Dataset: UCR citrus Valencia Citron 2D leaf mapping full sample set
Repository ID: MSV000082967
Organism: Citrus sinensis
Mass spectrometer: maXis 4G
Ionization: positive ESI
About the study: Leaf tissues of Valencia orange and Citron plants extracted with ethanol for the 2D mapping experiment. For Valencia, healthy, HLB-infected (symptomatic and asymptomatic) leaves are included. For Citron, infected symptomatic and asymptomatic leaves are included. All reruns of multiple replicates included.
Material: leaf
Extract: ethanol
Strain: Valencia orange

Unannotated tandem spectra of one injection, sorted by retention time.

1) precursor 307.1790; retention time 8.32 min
{"msms": {"146.1097": 0.64,"155.9703": 0.68,"161.1304": 1.00,"220.9016": 0.60,"220.9202": 1.00,"250.8572": 0.96}}

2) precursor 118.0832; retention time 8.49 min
{"msms": {"94.9420": 0.07,"118.0832": 1.00}}

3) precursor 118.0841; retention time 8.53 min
{"msms": {"96.5195": 0.19,"99.9647": 0.09,"106.5198": 0.10,"118.0829": 1.00}}

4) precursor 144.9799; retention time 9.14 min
{"msms": {"104.0433": 0.08,"121.9640": 1.00,"123.9598": 0.07,"131.0263": 0.05,"131.9541": 0.19,"144.9812": 0.31}}

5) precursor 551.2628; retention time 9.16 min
{"msms": {"121.0826": 0.12,"208.0993": 0.10,"208.2557": 0.08,"233.0986": 0.09,"237.1370": 0.09,"323.2188": 0.09,"329.1392": 0.09,"342.8043": 0.07,"349.1353": 0.08,"363.1509": 0.07,"375.1956": 0.08,"378.1838": 0.10,"393.2070": 0.10,"407.2175": 0.10,"414.7656": 0.10,"416.1897": 0.08,"422.2422": 0.07,"431.1830": 0.19,"432.1888": 0.11,"433.1639": 0.08,"435.2119": 0.12,"447.2680": 0.08,"448.1905": 0.08,"449.2307": 0.15,"450.2140": 0.09,"461.2350": 0.08,"463.2094": 0.17,"463.2478": 0.08,"476.0414": 0.08,"509.2786": 0.09,"521.2129": 0.13,"521.2412": 0.13,"533.2501": 0.23,"534.2521": 0.10,"549.2433": 0.17,"551.2614": 1.00}}

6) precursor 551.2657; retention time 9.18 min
{"msms": {"119.9405": 0.04,"121.0601": 0.04,"140.1237": 0.05,"222.1091": 0.04,"245.0194": 0.04,"247.9300": 0.04,"268.9545": 0.06,"336.1457": 0.04,"379.1858": 0.04,"393.2066": 0.04,"405.8597": 0.04,"407.1691": 0.04,"421.1957": 0.06,"422.2483": 0.09,"435.2003": 0.04,"446.2116": 0.07,"447.1878": 0.04,"448.1872": 0.04,"460.2440": 0.04,"461.2303": 0.08,"463.2143": 0.07,"464.2118": 0.06,"466.9023": 0.04,"476.2507": 0.04,"477.2637": 0.05,"494.5050": 0.05,"510.4665": 0.04,"519.0327": 0.10,"521.2609": 0.08,"522.2639": 0.04,"531.8000": 0.08,"533.2598": 0.12,"549.0745": 0.10,"549.2396": 0.06,"549.2643": 0.05,"551.2664": 1.00}}

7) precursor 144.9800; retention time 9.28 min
{"msms": {"84.9584": 0.07,"85.0369": 0.09,"97.9862": 0.07,"98.9461": 0.04,"121.9650": 1.00,"123.9629": 0.06,"123.9810": 0.07,"131.9593": 0.40,"133.9568": 0.06,"144.9812": 0.26}}

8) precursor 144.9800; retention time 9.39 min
{"msms": {"84.9577": 0.06,"85.0373": 0.20,"104.0437": 0.06,"114.9510": 0.04,"117.9589": 0.04,"121.9647": 1.00,"123.0035": 0.03,"129.0266": 0.04,"131.9591": 0.24,"133.9557": 0.08,"144.9790": 0.41}}

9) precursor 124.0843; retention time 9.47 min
{"msms": {"82.9475": 0.05,"83.9737": 0.07,"100.9459": 0.05,"124.0854": 1.00}}

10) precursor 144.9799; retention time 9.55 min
{"msms": {"103.9533": 0.08,"121.0039": 0.07,"121.9627": 1.00,"123.9641": 0.16,"131.9612": 0.41,"144.9815": 0.25}}

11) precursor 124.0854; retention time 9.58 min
{"msms": {"81.9625": 0.05,"113.9638": 0.05,"124.0856": 1.00}}

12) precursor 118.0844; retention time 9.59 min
{"msms": {"76.9334": 0.11,"94.9422": 0.06,"111.9486": 0.09,"118.0842": 1.00}}

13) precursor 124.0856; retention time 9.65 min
{"msms": {"79.0503": 0.05,"124.0855": 1.00}}

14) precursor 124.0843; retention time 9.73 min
{"msms": {"82.0264": 0.06,"83.0570": 0.07,"102.9417": 0.10,"124.0848": 1.00}}

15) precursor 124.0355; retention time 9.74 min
{"msms": {"101.9300": 0.25,"124.0332": 1.00}}

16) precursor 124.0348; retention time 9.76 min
{"msms": {"100.9352": 0.19,"124.0358": 1.00}}

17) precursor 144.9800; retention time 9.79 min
{"msms": {"121.9635": 1.00,"123.9590": 0.07,"131.9585": 0.33,"133.9579": 0.04,"144.9802": 0.50}}

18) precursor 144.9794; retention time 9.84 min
{"msms": {"102.8866": 0.04,"121.9635": 1.00,"123.9667": 0.07,"131.9598": 0.40,"144.9814": 0.15}}

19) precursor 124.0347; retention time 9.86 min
{"msms": {"105.9496": 0.14,"124.0368": 1.00}}

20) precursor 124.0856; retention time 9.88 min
{"msms": {"100.9390": 0.14,"124.0847": 1.00}}

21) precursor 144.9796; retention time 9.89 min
{"msms": {"102.0600": 0.04,"104.0061": 0.09,"121.9635": 1.00,"122.0204": 0.06,"123.9631": 0.13,"131.9591": 0.11,"133.9603": 0.04,"144.9776": 0.07}}

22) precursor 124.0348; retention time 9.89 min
{"msms": {"83.0592": 0.69,"115.9619": 1.00,"124.0364": 0.85}}

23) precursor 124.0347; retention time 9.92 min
{"msms": {"92.9493": 0.24,"124.0352": 1.00}}

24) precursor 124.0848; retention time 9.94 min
{"msms": {"107.0516": 0.11,"124.0852": 1.00}}

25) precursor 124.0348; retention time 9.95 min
{"msms": {"120.9697": 0.16,"124.0377": 1.00}}

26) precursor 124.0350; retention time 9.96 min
{"msms": {"101.9408": 0.31,"105.9538": 0.45,"124.0345": 1.00}}

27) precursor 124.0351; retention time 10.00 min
{"msms": {"121.9569": 0.48,"124.0382": 1.00}}

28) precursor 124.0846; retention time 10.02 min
{"msms": {"107.0696": 0.07,"116.9703": 0.04,"124.0839": 1.00}}

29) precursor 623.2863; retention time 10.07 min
{"msms": {"251.1504": 0.07,"251.2086": 0.06,"258.1076": 0.08,"361.2202": 0.07,"391.2111": 0.06,"417.2054": 0.06,"420.2236": 0.06,"421.2354": 0.07,"427.2110": 0.06,"428.1859": 0.05,"432.2299": 0.06,"437.7122": 0.07,"445.1830": 0.06,"449.2398": 0.08,"451.2001": 0.05,"462.1932": 0.12,"471.2248": 0.09,"475.2172": 0.09,"476.2154": 0.13,"477.2333": 0.10,"478.2304": 0.05,"479.1501": 0.05,"487.2464": 0.05,"493.2271": 0.06,"504.2433": 0.05,"515.2436": 0.11,"517.2156": 0.10,"531.2346": 0.09,"548.2791": 0.06,"550.2676": 0.10,"551.2487": 0.09,"552.2744": 0.05,"559.2349": 0.07,"559.3221": 0.07,"605.2830": 0.17,"623.2940": 1.00}}

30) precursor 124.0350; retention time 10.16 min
{"msms": {"82.9270": 0.27,"84.0418": 0.26,"101.9418": 0.24,"105.9437": 0.25,"124.0355": 1.00}}

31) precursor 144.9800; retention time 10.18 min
{"msms": {"84.9571": 0.04,"104.0091": 0.03,"117.9556": 0.04,"121.9644": 1.00,"123.9663": 0.04,"131.9602": 0.28,"144.9815": 0.42}}

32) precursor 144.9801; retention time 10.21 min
{"msms": {"121.9638": 1.00,"123.9619": 0.08,"131.9596": 0.25,"144.9809": 0.43}}

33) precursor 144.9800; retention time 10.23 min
{"msms": {"85.9573": 0.04,"98.9473": 0.04,"103.9396": 0.04,"121.9627": 1.00,"123.9635": 0.05,"131.9604": 0.24,"132.9626": 0.04,"133.9573": 0.05,"144.9803": 0.35}}

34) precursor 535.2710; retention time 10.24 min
{"msms": {"85.0268": 0.05,"313.2530": 0.04,"317.1786": 0.05,"320.1134": 0.03,"380.6668": 0.05,"381.8011": 0.04,"389.1738": 0.04,"398.9317": 0.05,"404.2010": 0.05,"405.1967": 0.05,"405.2324": 0.03,"417.2010": 0.06,"418.2208": 0.05,"419.2177": 0.09,"419.9437": 0.03,"420.2081": 0.03,"420.2418": 0.05,"433.1984": 0.05,"433.2357": 0.07,"434.2425": 0.07,"435.2067": 0.03,"435.2553": 0.03,"435.3225": 0.07,"436.2569": 0.03,"436.2795": 0.03,"447.2211": 0.19,"460.2206": 0.04,"461.2385": 0.10,"463.2792": 0.04,"464.3014": 0.04,"477.2484": 0.05,"490.1785": 0.03,"506.2132": 0.04,"507.2672": 0.11,"508.4118": 0.04,"535.2704": 1.00}}

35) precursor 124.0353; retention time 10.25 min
{"msms": {"100.9414": 0.33,"124.0357": 1.00}}

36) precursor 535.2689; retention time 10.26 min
{"msms": {"80.9472": 0.08,"125.0362": 0.09,"206.0899": 0.07,"212.0240": 0.07,"230.0953": 0.06,"235.1605": 0.07,"237.1367": 0.06,"272.1230": 0.06,"279.0839": 0.07,"343.6598": 0.10,"353.8948": 0.08,"390.2009": 0.05,"394.1652": 0.06,"395.9332": 0.06,"405.2136": 0.12,"420.2227": 0.06,"430.8422": 0.06,"432.2299": 0.08,"447.2188": 0.13,"447.3098": 0.09,"448.2183": 0.06,"460.5172": 0.12,"463.2936": 0.08,"506.0135": 0.07,"507.2765": 0.07,"533.2546": 0.04,"535.2715": 1.00}}

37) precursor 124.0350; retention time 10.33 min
{"msms": {"83.0569": 0.29,"116.9680": 0.24,"124.0345": 1.00}}

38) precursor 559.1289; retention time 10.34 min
{"msms": {"82.9427": 0.02,"168.8719": 0.02,"169.0489": 0.02,"211.0040": 0.01,"217.0609": 0.03,"225.0830": 0.02,"227.0253": 0.04,"248.0258": 0.02,"266.9958": 0.03,"281.0500": 0.02,"285.9568": 0.02,"299.0765": 0.03,"301.0382": 0.01,"310.9859": 0.02,"311.9499": 0.02,"331.2148": 0.01,"356.9589": 0.02,"357.0558": 0.02,"371.0955": 0.04,"373.0981": 0.08,"374.1107": 0.03,"379.8030": 0.02,"402.9841": 0.02,"499.4362": 0.02,"516.1244": 0.03,"516.1631": 0.03,"520.1039": 0.02,"520.9666": 0.03,"524.1993": 0.01,"527.8053": 0.02,"535.2346": 0.01,"547.4196": 0.03,"552.5906": 0.01,"554.2676": 0.02,"557.4169": 0.01,"559.1323": 1.00}}

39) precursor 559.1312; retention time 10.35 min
{"msms": {"155.0099": 0.01,"219.1092": 0.02,"221.7941": 0.02,"223.0528": 0.01,"225.0652": 0.02,"226.0615": 0.02,"248.8042": 0.01,"268.9744": 0.02,"269.0102": 0.02,"269.9707": 0.03,"273.9512": 0.01,"286.0060": 0.02,"289.0003": 0.02,"294.9582": 0.02,"300.0622": 0.02,"302.0812": 0.02,"321.9778": 0.03,"323.8122": 0.02,"358.0710": 0.01,"371.1052": 0.02,"372.0970": 0.03,"372.8216": 0.03,"373.1010": 0.03,"374.0904": 0.03,"380.1556": 0.02,"400.0370": 0.01,"429.9559": 0.01,"431.8691": 0.02,"502.3957": 0.01,"508.9996": 0.02,"539.2496": 0.02,"549.4797": 0.01,"552.2673": 0.02,"555.3960": 0.02,"557.2531": 0.02,"559.1316": 1.00}}

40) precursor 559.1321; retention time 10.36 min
{"msms": {"196.9759": 0.05,"209.0082": 0.04,"223.0544": 0.02,"227.0414": 0.06,"237.9758": 0.03,"258.9756": 0.03,"279.1635": 0.03,"281.0514": 0.04,"282.0575": 0.03,"295.1165": 0.03,"303.8853": 0.04,"311.2947": 0.03,"343.0013": 0.04,"353.2711": 0.04,"371.1070": 0.07,"372.0947": 0.03,"373.1048": 0.09,"375.2065": 0.04,"429.1740": 0.03,"441.8841": 0.03,"445.8154": 0.03,"456.2032": 0.03,"463.8854": 0.04,"488.8506": 0.04,"496.1735": 0.04,"512.9457": 0.04,"518.8262": 0.03,"519.1272": 0.02,"523.9406": 0.03,"532.7377": 0.05,"533.8546": 0.03,"549.1122": 0.02,"559.1323": 1.00}}
